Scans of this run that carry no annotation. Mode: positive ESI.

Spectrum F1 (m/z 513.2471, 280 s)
147.010   8
153.020   8
171.030   7
299.081   6
313.052   4
317.132   7
331.095   6
335.144   35
349.126   29
445.245   4
477.271   11
495.226   100

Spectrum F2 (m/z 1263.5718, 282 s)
607.535   13
616.269   11
681.694   16
775.534   14
917.293   10
1012.610   19
1061.673   10
1065.519   10
1161.847   30
1175.630   15
1194.458   11
1201.755   15
1205.896   11
1219.758   29
1227.870   10
1229.146   13
1231.897   40
1237.278   13
1243.292   15
1245.712   100
1247.527   11
1259.556   15

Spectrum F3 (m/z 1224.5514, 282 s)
155.070   100
156.073   25
157.074   4
241.106   11
242.110   5
259.117   3

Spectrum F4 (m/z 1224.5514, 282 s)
240.914   43
327.025   100
328.016   50
412.954   63
414.028   63
431.111   54
432.183   45
499.097   74
500.129   74
517.225   44
518.251   58
585.287   52
586.243   73
603.223   52
604.313   57
605.342   39
671.276   50
672.329   69
673.352   48
691.301   39
758.075   43
759.242   59

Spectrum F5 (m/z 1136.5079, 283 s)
241.028   30
327.042   100
345.103   58
412.964   88
431.061   85
499.049   88
517.242   87
584.629   26
585.328   75
603.233   76
670.649   23
671.410   55
688.697   14
689.468   60
757.276   48
774.810   13
775.493   27
842.714   14
843.354   35
861.306   20
947.523   12
1119.622   26

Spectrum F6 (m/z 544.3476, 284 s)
298.233   3
346.272   8
397.307   9
417.356   5
445.296   100
455.215   4
473.294   7
499.360   18
516.356   68
526.367   16

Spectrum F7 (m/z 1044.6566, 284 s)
592.367   4
643.405   34
661.456   100
662.082   3
675.520   7
679.459   3
861.567   3
879.694   4
1026.655   35
1027.608   5

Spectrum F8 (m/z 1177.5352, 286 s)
663.517   12
709.484   11
776.675   7
815.511   8
889.535   7
955.275   15
960.962   7
1021.599   6
1037.549   6
1044.820   6
1078.820   9
1089.448   11
1108.493   11
1117.683   9
1119.615   14
1133.788   10
1141.456   19
1142.186   8
1145.432   9
1147.879   7
1149.842   10
1159.629   100

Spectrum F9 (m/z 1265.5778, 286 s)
735.455   10
753.402   5
765.615   5
821.504   7
837.574   5
919.604   7
987.532   5
1119.428   5
1139.740   6
1151.365   4
1154.646   5
1163.368   5
1190.076   5
1193.745   5
1197.437   9
1205.441   13
1221.707   11
1229.781   16
1232.814   6
1233.668   6
1247.560   100
1248.541   12

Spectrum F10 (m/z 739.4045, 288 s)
275.029   5
359.257   4
563.414   4
581.337   19
599.302   44
619.323   7
637.399   9
653.378   11
655.398   5
665.313   14
670.596   8
671.398   84
677.511   5
681.404   6
683.324   29
703.432   27
707.458   4
710.752   4
711.450   5
720.610   23
721.450   100
722.401   6

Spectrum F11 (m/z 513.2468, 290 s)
146.990   14
153.027   16
171.004   14
299.083   11
313.090   6
317.133   11
331.109   12
335.125   56
349.118   31
477.361   6
495.230   100

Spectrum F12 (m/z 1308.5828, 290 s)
327.072   69
345.179   34
412.935   70
431.112   47
498.979   77
517.187   49
585.103   100
603.273   62
669.374   8
670.444   22
671.266   65
689.311   40
757.212   57
775.309   29
842.847   15
843.474   32
861.463   15
928.581   13
929.328   23
947.613   12
1015.475   10
1290.703   24

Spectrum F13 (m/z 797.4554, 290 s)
115.109   42
147.042   69
200.826   48
219.152   56
239.085   60
241.304   56
247.144   100
309.175   63
314.282   51
429.233   54
449.268   51
453.171   64
539.212   59
563.237   55
611.033   64
630.015   60
703.231   71

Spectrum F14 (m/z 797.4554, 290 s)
421.318   18
684.597   3
698.342   4
711.459   4
721.403   7
725.489   3
729.480   6
737.383   8
739.409   15
741.408   5
743.603   3
752.552   4
753.530   5
761.520   14
765.543   7
769.458   7
779.415   100
780.420   12

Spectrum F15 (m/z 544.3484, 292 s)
346.176   9
397.246   9
417.258   5
445.266   100
455.361   4
473.290   7
499.331   18
516.336   70
526.312   16

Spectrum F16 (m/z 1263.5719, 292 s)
753.974   7
839.516   6
843.418   8
933.864   8
948.649   8
989.792   6
1035.294   6
1163.382   7
1175.607   7
1176.533   7
1177.602   6
1182.730   7
1194.701   10
1203.578   10
1204.980   11
1205.624   14
1219.855   14
1220.690   7
1227.696   25
1231.701   24
1245.703   100
1246.498   12

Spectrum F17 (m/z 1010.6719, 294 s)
558.482   5
591.385   3
609.467   26
627.385   100
861.625   3
879.611   5
992.682   39
993.555   3

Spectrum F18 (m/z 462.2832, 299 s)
401.243   100
426.316   5
427.219   4
430.112   3
443.407   3
444.318   35
445.243   99

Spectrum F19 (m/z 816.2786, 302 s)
291.037   23
309.047   92
381.118   7
399.115   37
426.971   34
517.084   6
545.167   10
561.480   4
562.525   15
563.186   100
653.308   5
681.042   19
798.460   14

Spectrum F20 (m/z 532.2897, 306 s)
290.254   10
430.363   4
440.296   4
448.361   8
462.348   11
464.345   6
470.437   5
472.334   9
474.334   4
476.319   4
478.279   5
479.513   5
480.348   43
487.323   6
488.358   5
496.328   19
497.287   23
498.312   19
504.325   4
513.448   10
514.377   100
515.242   56

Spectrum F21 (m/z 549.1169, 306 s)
400.093   1
521.122   2
521.254   6
549.117   100

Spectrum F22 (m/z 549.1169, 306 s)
436.253   4
447.254   5
461.314   5
463.359   5
464.441   4
467.342   3
475.325   4
479.281   6
480.272   4
481.275   20
485.337   4
489.217   4
491.326   6
493.375   7
503.310   7
512.387   5
513.351   15
517.368   4
521.381   11
530.324   36
531.319   100
532.384   10

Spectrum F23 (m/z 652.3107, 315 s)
309.082   47
378.984   28
407.028   7
449.185   54
467.123   59
477.249   46
494.549   11
495.249   50
537.117   37
547.424   3
563.597   3
565.137   100
565.979   3
633.625   4
634.439   19
635.356   7

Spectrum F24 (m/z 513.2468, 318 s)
147.027   7
153.017   6
171.037   5
299.129   4
317.129   6
331.136   4
335.157   46
349.144   35
442.334   5
445.305   6
477.303   16
494.410   5
495.298   100

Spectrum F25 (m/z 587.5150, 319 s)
242.239   11
272.253   19
290.227   18
297.278   8
298.255   47
299.236   9
315.251   7
316.302   14
342.295   14
418.368   7
419.380   31
420.453   8
501.414   6
519.316   10
527.189   8
529.457   8
543.548   10
551.448   13
568.505   13
569.402   100
570.359   16

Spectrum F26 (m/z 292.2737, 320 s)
118.142   3
122.033   15
123.059   7
242.220   10
243.217   100
244.267   9
273.229   28
274.286   4

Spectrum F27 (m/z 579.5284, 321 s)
290.256   13
291.241   12
455.247   3
477.312   5
491.389   4
493.303   7
495.298   8
507.305   3
511.311   27
512.408   3
517.379   5
519.303   7
521.289   6
523.294   7
533.396   6
535.362   6
543.356   15
544.376   8
547.299   7
551.312   3
561.361   100
562.327   22

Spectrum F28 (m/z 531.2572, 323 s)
335.121   3
353.124   3
367.166   9
429.306   6
443.344   3
445.324   5
447.258   4
461.288   4
463.259   10
471.174   6
473.354   3
475.264   6
477.348   5
479.397   5
487.351   3
495.324   18
497.411   3
512.490   9
513.339   100
514.378   9

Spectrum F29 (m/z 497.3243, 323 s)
109.101   100
123.116   8
135.117   18
147.080   36
153.091   8
163.075   12
171.101   7
233.080   8
287.127   7
289.143   7
343.190   15
355.192   7
371.225   7
377.244   8
395.256   21
405.242   8
411.252   10
413.267   41
423.252   9
461.305   51
479.316   73
497.329   88

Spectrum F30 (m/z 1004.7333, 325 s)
290.244   11
661.565   4
705.609   10
707.547   4
744.647   5
818.609   5
846.526   4
857.787   4
859.626   5
891.619   32
892.693   9
959.735   6
960.795   6
968.617   6
969.631   5
972.700   45
973.821   21
976.707   20
977.836   6
986.074   5
986.695   100
987.704   35

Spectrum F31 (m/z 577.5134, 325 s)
147.044   8
288.252   31
290.268   100
309.184   8
401.196   3
514.261   5
521.254   9
542.252   80

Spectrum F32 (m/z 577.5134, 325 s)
288.202   13
290.220   100
509.300   3
541.269   3
542.253   7
559.372   20
560.279   8

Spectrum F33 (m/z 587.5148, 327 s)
242.180   9
272.243   18
290.206   13
297.236   8
298.218   41
299.191   9
314.100   14
315.113   14
316.199   14
342.288   12
419.345   20
501.414   6
513.510   6
514.410   16
519.392   11
527.331   11
529.434   8
543.613   8
551.302   17
568.524   7
569.405   100
570.490   35

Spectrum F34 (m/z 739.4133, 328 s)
363.194   5
394.156   11
448.386   5
465.285   12
493.285   41
547.348   16
592.382   32
595.388   6
599.389   4
612.441   4
620.384   6
640.357   71
668.385   4
671.377   11
683.444   5
694.388   46
703.462   5
710.818   8
711.464   100
720.686   10
721.437   60
722.418   3

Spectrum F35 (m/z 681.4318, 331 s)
308.166   4
393.283   4
421.252   30
534.335   100
568.383   5
636.437   4
653.391   76
663.344   21

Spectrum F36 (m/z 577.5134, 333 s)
288.224   18
289.245   5
290.249   100
521.247   4
541.369   3
559.308   20
560.294   6

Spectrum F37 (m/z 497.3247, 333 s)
107.085   9
109.101   57
111.080   24
123.116   11
129.054   16
135.116   16
147.080   100
153.091   30
163.075   14
171.101   44
343.190   13
355.190   12
377.245   11
393.241   10
395.257   17
405.241   10
411.251   13
413.267   19
423.252   9
461.304   66
479.315   51
497.329   52

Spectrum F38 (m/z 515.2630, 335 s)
147.080   22
163.075   14
258.242   100
497.282   3

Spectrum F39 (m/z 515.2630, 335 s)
258.198   92
335.149   8
351.065   10
353.149   21
413.235   3
427.155   3
447.240   7
455.312   3
459.153   3
461.303   3
469.295   3
479.275   18
497.230   100

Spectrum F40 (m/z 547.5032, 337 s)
258.216   11
259.239   3
260.204   13
290.236   100
479.374   4
511.329   7
529.322   36
530.324   8

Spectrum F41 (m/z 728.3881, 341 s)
340.292   31
346.136   53
383.265   18
389.176   25
411.311   26
417.215   13
439.349   100
459.229   28
465.315   39
488.262   42
516.326   13
530.395   19
536.371   53
558.315   57
601.353   35
615.461   15
629.354   82
657.428   92
683.441   40
700.440   65
709.624   13
710.467   85

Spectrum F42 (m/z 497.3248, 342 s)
109.101   66
123.116   25
135.117   32
147.080   50
161.059   25
171.101   16
287.127   19
299.126   21
325.180   15
327.195   20
339.194   16
343.190   35
355.190   35
377.247   22
395.257   34
405.242   16
411.252   26
413.267   16
423.253   22
461.305   97
479.315   100
497.328   89

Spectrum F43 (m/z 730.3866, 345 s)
340.249   23
348.092   23
439.335   71
440.347   22
461.211   20
465.299   24
490.208   23
536.339   34
560.346   34
603.271   27
616.416   100
617.419   58
630.468   21
631.345   55
658.252   26
659.377   66
684.483   33
685.446   39
701.479   96
702.478   80
711.497   44
712.461   74

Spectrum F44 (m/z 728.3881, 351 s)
230.174   12
340.281   20
346.175   39
383.257   11
389.123   13
411.310   18
439.294   71
459.193   20
465.365   26
488.197   30
530.230   13
536.377   41
558.304   36
601.384   26
615.233   13
629.299   52
657.386   70
683.415   29
700.398   43
709.453   23
710.433   100
711.392   15

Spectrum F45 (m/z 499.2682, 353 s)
133.023   33
146.996   12
153.027   7
293.067   3
299.081   10
317.135   7
335.128   44
347.198   4
365.116   7
411.181   4
413.286   4
425.313   4
431.224   9
443.285   3
453.330   3
463.288   15
481.281   100
482.342   5

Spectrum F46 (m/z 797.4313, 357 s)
274.118   4
384.224   5
424.246   3
518.363   5
535.328   22
536.339   6
553.329   4
600.418   5
630.372   38
646.361   6
665.387   6
668.365   3
686.496   9
751.511   6
753.517   25
761.504   5
769.597   4
779.466   100
780.504   9

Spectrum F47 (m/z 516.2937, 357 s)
109.100   4
123.079   4
133.102   5
147.080   18
148.084   9
163.075   12
164.079   7
183.100   3
203.180   3
242.249   5
256.261   6
259.244   5
267.323   3
271.154   8
274.274   9
290.268   100
321.134   3
324.965   3
332.275   5
372.233   3
465.909   4
512.862   3

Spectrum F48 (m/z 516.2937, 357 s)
274.186   5
290.201   24
414.341   3
429.244   4
448.296   7
453.320   4
458.220   4
460.227   3
471.293   5
480.276   19
481.326   8
484.328   4
498.310   100
499.264   91

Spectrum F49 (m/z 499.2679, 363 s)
133.041   11
147.042   13
153.038   8
171.111   5
299.155   9
317.159   9
335.188   83
431.243   7
453.328   5
463.305   8
481.276   100

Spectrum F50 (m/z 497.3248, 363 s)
133.101   20
135.116   14
147.080   13
239.091   27
271.132   9
289.143   14
307.153   19
327.194   10
339.194   14
343.190   10
345.205   9
355.190   15
377.246   12
393.241   9
395.257   23
405.242   13
411.252   20
423.252   24
429.262   17
461.305   45
479.315   100
497.328   81

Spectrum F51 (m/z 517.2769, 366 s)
97.109   5
103.009   6
124.032   6
133.100   17
147.079   9
163.074   6
238.103   11
246.725   6
290.269   8
291.271   11
293.695   5
309.166   7
321.172   11
345.205   9
367.226   6
377.231   100
379.043   6
390.659   5
393.227   82
427.022   8
449.297   8
461.286   7

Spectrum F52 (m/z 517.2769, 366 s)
353.188   14
377.207   23
393.064   4
429.300   5
431.307   3
433.271   3
447.240   5
449.346   24
459.258   4
461.270   59
481.307   11
499.289   100
500.287   38

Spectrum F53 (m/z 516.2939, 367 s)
290.203   13
336.362   3
448.345   5
453.188   6
480.418   9
481.350   5
484.294   3
498.321   60
499.259   100

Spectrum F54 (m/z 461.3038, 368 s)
307.261   7
313.169   5
325.175   6
327.187   6
335.234   12
337.190   4
339.166   13
341.242   5
351.197   100
353.267   11
359.320   8
365.236   7
377.246   33
379.273   7
391.209   13
393.276   9
405.239   33
415.390   4
419.275   33
425.323   12
433.280   17
443.314   97

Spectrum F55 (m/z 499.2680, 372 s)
147.043   14
153.059   13
171.039   8
299.157   16
317.163   13
335.194   96
463.328   4
481.242   100
481.869   3

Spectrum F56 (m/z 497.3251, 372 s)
133.101   13
135.117   27
147.080   32
239.091   40
289.142   17
307.152   25
327.195   17
339.194   16
343.189   13
345.205   13
355.190   16
377.246   14
383.256   14
395.257   27
401.268   22
405.241   19
411.251   18
423.252   37
429.262   41
461.305   67
479.315   94
497.328   100

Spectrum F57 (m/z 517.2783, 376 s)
238.054   3
353.242   9
377.230   4
393.250   3
397.152   3
415.315   4
429.293   6
431.261   3
447.337   5
449.287   12
457.292   3
461.172   10
471.311   4
472.366   4
481.337   12
485.324   4
498.459   4
499.374   100
500.348   6

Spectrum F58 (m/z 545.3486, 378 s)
290.221   4
421.248   4
425.279   4
443.255   6
457.356   4
459.278   7
461.238   6
475.342   4
477.290   13
487.339   6
489.287   6
491.352   4
499.223   4
500.349   4
501.434   4
509.344   17
513.369   3
517.340   3
526.457   14
527.351   100
528.358   11
545.344   14

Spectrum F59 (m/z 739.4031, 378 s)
221.011   4
277.157   4
305.130   6
361.221   37
581.384   3
599.326   19
615.347   5
637.373   13
651.434   3
653.523   4
655.409   10
664.616   8
665.417   6
671.320   90
677.483   5
681.498   7
683.382   100
702.585   4
703.454   13
720.515   17
721.445   92
722.432   4

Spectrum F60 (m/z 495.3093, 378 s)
363.235   15
381.234   100
393.307   6
399.250   5
411.247   7
427.247   3
439.183   4
459.294   10
477.298   96
495.313   3

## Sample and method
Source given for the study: soil microbial community
MS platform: LTQ Orbitrap Velos Pro
Time: 10 min after wet-up
Material: arid grassland soil
Treatment: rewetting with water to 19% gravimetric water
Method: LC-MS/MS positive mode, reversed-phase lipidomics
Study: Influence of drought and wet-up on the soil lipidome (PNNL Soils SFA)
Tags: soil lipidomics, drought, wet-up
MassIVE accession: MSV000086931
